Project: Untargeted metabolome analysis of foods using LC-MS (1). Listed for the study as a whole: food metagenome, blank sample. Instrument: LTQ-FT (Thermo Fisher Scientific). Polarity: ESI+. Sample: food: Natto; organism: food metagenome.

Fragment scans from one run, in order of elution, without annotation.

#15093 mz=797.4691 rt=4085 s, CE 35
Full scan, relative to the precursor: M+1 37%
326.3188 (11), 423.3501 (70), 441.2739 (83), 453.2639 (13), 485.4960 (14), 535.4119 (16), 553.1478 (13), 561.2451 (22), 581.4645 (91), 599.3912 (100), 610.6338 (11), 616.9650 (28), 682.3798 (8), 723.8765 (11), 731.3753 (9), 743.0618 (9), 750.8856 (40), 779.1077 (35)

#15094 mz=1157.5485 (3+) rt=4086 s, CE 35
1119.2850 (6), 1438.6744 (5), 1495.9257 (7), 1602.1464 (4), 1845.1283 (7), 1944.7747 (4), 1948.0983 (12), 1952.7361 (27), 1953.7428 (10), 1959.9576 (8), 1970.6764 (4), 1977.8043 (100), 1981.1512 (6), 1982.3551 (9), 1990.8455 (10), 1991.5408 (7), 1995.7712 (18), 1999.8512 (18)

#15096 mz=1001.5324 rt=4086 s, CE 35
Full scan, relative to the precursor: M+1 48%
684.3916 (77), 760.5510 (41), 839.5137 (36), 911.4678 (100), 984.0247 (27)

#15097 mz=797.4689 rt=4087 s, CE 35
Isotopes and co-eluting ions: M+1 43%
230.9493 (2), 247.2123 (3), 269.1981 (2), 381.3625 (2), 405.4498 (6), 419.1533 (2), 421.4306 (2), 423.3243 (58), 441.2841 (52), 525.7816 (2), 563.6846 (2), 580.8773 (2), 581.4857 (39), 599.3741 (100), 616.9335 (12), 635.0966 (6), 665.5063 (5), 673.1165 (3)

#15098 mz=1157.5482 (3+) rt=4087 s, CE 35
1068.5369 (17), 1439.0457 (18), 1496.6361 (18), 1545.0673 (16), 1630.0084 (19), 1755.7399 (20), 1849.1810 (31), 1865.9006 (19), 1930.6293 (66), 1934.5707 (41), 1950.5990 (37), 1963.2776 (53), 1965.2917 (100), 1969.6215 (68), 1985.2867 (66), 1992.1383 (45), 1995.7526 (76), 1997.5599 (24)

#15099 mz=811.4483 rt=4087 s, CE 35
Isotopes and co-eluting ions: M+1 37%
426.3324 (41), 519.1331 (16), 567.8123 (26), 568.4208 (20), 619.9192 (43), 651.6251 (43), 698.6225 (83), 749.6395 (38), 750.5013 (100), 783.4608 (24), 793.7003 (24), 797.5618 (17)

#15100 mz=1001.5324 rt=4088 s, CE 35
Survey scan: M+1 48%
448.3280 (44), 648.2426 (37), 676.4501 (24), 714.3178 (49), 731.3582 (48), 776.4027 (33), 790.4567 (24), 820.2181 (28), 836.0411 (37), 840.5591 (33), 853.6877 (58), 871.5555 (20), 877.0537 (50), 901.3325 (38), 920.5725 (49), 947.1979 (42), 972.2283 (39), 984.0542 (100)

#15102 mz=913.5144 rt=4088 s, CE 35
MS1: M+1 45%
422.3529 (27), 423.4312 (22), 456.7582 (15), 464.4099 (36), 515.3987 (40), 530.4227 (23), 532.0677 (20), 552.1697 (27), 709.5016 (35), 735.4559 (41), 799.5497 (14), 885.3784 (16), 893.1310 (33), 895.6650 (100), 896.4081 (45)

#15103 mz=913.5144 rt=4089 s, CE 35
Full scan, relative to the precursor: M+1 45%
329.1442 (36), 454.4318 (20), 580.7438 (25), 582.1932 (47), 587.1110 (24), 665.5239 (56), 673.8924 (32), 693.7779 (61), 712.7460 (45), 752.4061 (47), 781.3026 (31), 870.2729 (21), 880.1019 (26), 880.7120 (60), 883.2130 (36), 887.2140 (100), 896.1725 (88), 899.6923 (44)

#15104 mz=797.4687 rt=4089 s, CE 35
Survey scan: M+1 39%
226.9598 (2), 287.3254 (3), 383.2620 (2), 405.3484 (10), 407.3722 (2), 419.3855 (5), 423.4498 (100), 441.3116 (83), 445.4357 (2), 557.4974 (3), 568.2018 (3), 571.2963 (2), 581.2613 (32), 598.6772 (12), 599.3450 (89), 616.9383 (16), 617.5515 (2), 634.2555 (2)

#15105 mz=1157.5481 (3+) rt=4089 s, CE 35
1068.5469 (27), 1113.0612 (25), 1136.9139 (29), 1203.3311 (30), 1267.3115 (25), 1430.3202 (28), 1439.1985 (41), 1487.7150 (26), 1496.6289 (33), 1545.0222 (28), 1906.5315 (25), 1911.2566 (37), 1926.6942 (38), 1935.6003 (28), 1953.9714 (35), 1959.6532 (100), 1963.2860 (90), 1964.8680 (56)

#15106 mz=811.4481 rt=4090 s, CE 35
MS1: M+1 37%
366.2976 (100), 441.3381 (69), 514.4580 (55), 516.5479 (46), 517.3421 (26), 549.2764 (27), 572.4329 (27), 612.3936 (33), 633.4896 (35), 636.3550 (32), 654.5170 (78), 665.5617 (23), 683.9691 (44), 698.9106 (87), 717.9637 (72), 724.5856 (43), 739.5696 (85), 793.5322 (86)

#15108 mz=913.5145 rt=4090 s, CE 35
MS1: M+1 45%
423.4178 (100), 538.4667 (42), 555.4662 (36), 582.6721 (82), 604.9155 (36), 607.6272 (35), 691.3424 (56), 741.3726 (46), 747.3078 (44), 775.2246 (25), 798.2721 (18), 799.3974 (34), 840.4973 (51), 844.8875 (41), 868.9868 (27), 878.6486 (63), 894.5051 (30), 895.7750 (18)

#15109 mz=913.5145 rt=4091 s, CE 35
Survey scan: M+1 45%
480.6927 (40), 501.0838 (19), 540.4145 (22), 606.9374 (29), 637.2573 (26), 659.4330 (16), 665.8489 (32), 710.1646 (31), 769.2184 (23), 770.4782 (35), 783.3144 (52), 789.3436 (43), 814.7980 (29), 826.6094 (18), 847.3101 (28), 883.7836 (24), 887.7650 (28), 895.6807 (100)

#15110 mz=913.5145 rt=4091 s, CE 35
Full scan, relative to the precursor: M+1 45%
401.4610 (15), 439.3873 (24), 477.7921 (10), 484.2129 (21), 491.3384 (11), 566.6866 (20), 572.4843 (27), 598.5259 (29), 671.6691 (28), 716.4893 (13), 741.3179 (14), 745.4848 (32), 769.0486 (20), 819.5750 (22), 834.4889 (10), 839.9151 (38), 841.6445 (12), 855.0739 (100)

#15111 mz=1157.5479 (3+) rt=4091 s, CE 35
1136.4563 (11), 1438.9633 (17), 1487.5221 (11), 1496.2987 (17), 1602.2731 (11), 1630.2876 (16), 1921.6339 (10), 1930.0118 (9), 1959.0236 (61), 1965.7238 (100), 1974.3523 (56), 1980.3372 (11), 1985.1023 (14), 1993.8387 (10), 1994.4806 (18), 1995.6920 (9), 1997.1267 (28), 1999.7943 (18)

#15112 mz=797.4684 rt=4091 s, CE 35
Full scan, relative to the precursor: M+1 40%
366.3308 (7), 405.7035 (4), 423.3727 (38), 424.3375 (53), 441.2570 (36), 442.3674 (40), 459.3647 (6), 581.3776 (16), 582.4479 (30), 599.3031 (49), 600.3050 (100), 617.3770 (14), 618.2635 (5), 636.1899 (15), 667.4019 (4), 707.9156 (6), 765.2488 (8), 780.7640 (5)

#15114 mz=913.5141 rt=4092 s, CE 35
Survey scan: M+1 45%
483.5450 (20), 523.6357 (57), 545.4222 (23), 582.5739 (21), 588.5609 (19), 629.4151 (39), 630.3475 (32), 637.6373 (63), 685.2916 (28), 687.4506 (28), 766.8152 (23), 789.8730 (100), 823.2204 (39), 839.5220 (95), 867.8234 (43), 882.6556 (73), 885.6237 (25), 895.4893 (47)

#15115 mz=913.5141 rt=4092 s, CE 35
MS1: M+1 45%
371.4592 (34), 395.4228 (16), 427.2551 (30), 468.2159 (27), 498.2108 (19), 544.2001 (22), 577.5696 (38), 606.2465 (36), 722.3419 (24), 752.9568 (16), 837.7997 (100), 849.7736 (99), 862.6605 (31), 865.4246 (79), 879.9474 (60), 897.1887 (76), 897.7918 (29), 898.9163 (23)

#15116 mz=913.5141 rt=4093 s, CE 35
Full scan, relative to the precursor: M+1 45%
416.6747 (23), 532.4332 (16), 583.3924 (9), 596.7604 (36), 629.7936 (10), 690.9900 (100), 719.3596 (21), 749.0157 (51), 753.3463 (16), 758.3997 (31), 802.5906 (11), 836.7369 (27), 871.0966 (55), 896.8250 (34)

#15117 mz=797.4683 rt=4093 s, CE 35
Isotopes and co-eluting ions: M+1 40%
423.3177 (24), 424.2319 (10), 441.4443 (25), 442.2604 (15), 595.2900 (15), 600.4801 (13), 604.1334 (10), 620.2604 (16), 667.5526 (13), 684.9427 (12), 702.6070 (35), 710.8160 (29), 725.1346 (27), 738.5955 (33), 751.9391 (16), 766.9887 (16), 780.3262 (100), 782.2783 (19)

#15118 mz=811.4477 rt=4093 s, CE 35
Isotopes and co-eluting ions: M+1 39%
317.0177 (19), 352.9916 (13), 383.3378 (9), 405.4423 (27), 423.4073 (63), 441.3517 (100), 581.2145 (49), 599.3235 (93), 617.2330 (40), 625.6398 (10), 633.9785 (9), 637.2259 (9), 669.9647 (11), 671.4269 (15), 703.4409 (16), 730.7260 (22), 757.4281 (20), 793.2475 (28)

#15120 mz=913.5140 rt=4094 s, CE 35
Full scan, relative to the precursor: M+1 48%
452.6902 (50), 458.7181 (75), 483.4193 (28), 495.3143 (62), 517.1503 (66), 540.4092 (75), 548.7529 (100), 550.3391 (33), 576.6182 (43), 600.7110 (40), 636.3046 (85), 638.4296 (56), 720.5427 (67), 749.8067 (41), 830.9135 (50), 836.0844 (33), 870.7745 (54), 898.0262 (84)

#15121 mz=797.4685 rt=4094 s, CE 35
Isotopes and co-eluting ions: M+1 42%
395.0961 (7), 406.4355 (8), 423.4820 (35), 424.3980 (88), 441.1214 (56), 442.3112 (39), 581.3515 (11), 582.3745 (48), 599.6013 (64), 600.4046 (100), 617.0892 (9), 618.1788 (22), 667.3276 (10), 683.2614 (6), 689.2955 (7), 711.5640 (6), 727.8060 (7), 762.4539 (8)

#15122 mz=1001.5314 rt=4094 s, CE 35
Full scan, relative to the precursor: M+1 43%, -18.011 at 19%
346.7890 (9), 467.8180 (9), 613.7553 (51), 690.7729 (14), 731.2640 (19), 784.0476 (13), 831.1683 (16), 856.7888 (29), 870.4286 (27), 887.4683 (21), 896.7007 (45), 901.5256 (35), 919.5305 (43), 948.3400 (100), 955.2668 (14), 959.7871 (11), 974.9111 (54), 984.7538 (24)

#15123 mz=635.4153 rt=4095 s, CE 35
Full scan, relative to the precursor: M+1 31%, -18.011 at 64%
217.0381 (43), 279.1453 (12), 307.2797 (14), 423.3798 (18), 441.3790 (16), 442.0600 (13), 460.3828 (21), 469.8978 (16), 494.5300 (31), 504.3498 (20), 522.3764 (18), 525.9238 (13), 530.3068 (24), 569.8261 (19), 588.5325 (13), 599.2203 (27), 617.1741 (100), 626.9659 (23)

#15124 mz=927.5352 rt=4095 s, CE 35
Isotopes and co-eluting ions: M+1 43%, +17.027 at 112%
439.3914 (61), 458.4742 (25), 469.0774 (31), 518.4979 (54), 597.4898 (55), 615.0115 (61), 626.4064 (56), 660.7616 (76), 759.6342 (39), 781.3537 (63), 795.6076 (65), 796.5041 (32), 857.3752 (100), 873.7495 (40), 880.5400 (95), 909.4045 (56)

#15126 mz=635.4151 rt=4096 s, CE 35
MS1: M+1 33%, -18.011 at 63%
217.1461 (8), 320.3326 (14), 373.2828 (8), 407.3884 (13), 449.3358 (11), 465.8836 (16), 528.8934 (9), 536.6905 (15), 542.4307 (13), 545.6905 (10), 551.6163 (18), 564.2018 (22), 577.4800 (8), 590.0142 (10), 595.0233 (7), 599.3029 (21), 617.4598 (100), 618.5958 (9)

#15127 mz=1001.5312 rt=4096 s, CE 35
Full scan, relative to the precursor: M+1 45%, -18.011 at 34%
474.2657 (40), 496.2673 (15), 678.4470 (17), 723.5504 (47), 761.2134 (12), 786.1219 (100), 885.2416 (28), 887.7338 (56), 889.5601 (24), 918.5508 (14), 931.7238 (54), 958.2344 (41), 966.0792 (86), 974.4967 (12), 975.8977 (36), 977.8297 (22), 983.8274 (30), 984.9281 (19)

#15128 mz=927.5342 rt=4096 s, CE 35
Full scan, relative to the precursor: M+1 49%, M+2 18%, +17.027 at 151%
421.2598 (56), 439.0810 (60), 567.4370 (21), 666.4282 (26), 674.1674 (51), 690.5656 (43), 723.4345 (63), 752.9387 (42), 758.4006 (54), 795.4664 (43), 808.9585 (75), 815.6567 (19), 820.8571 (22), 880.6220 (50), 893.1489 (50), 898.2534 (36), 909.2420 (100), 909.8949 (52)
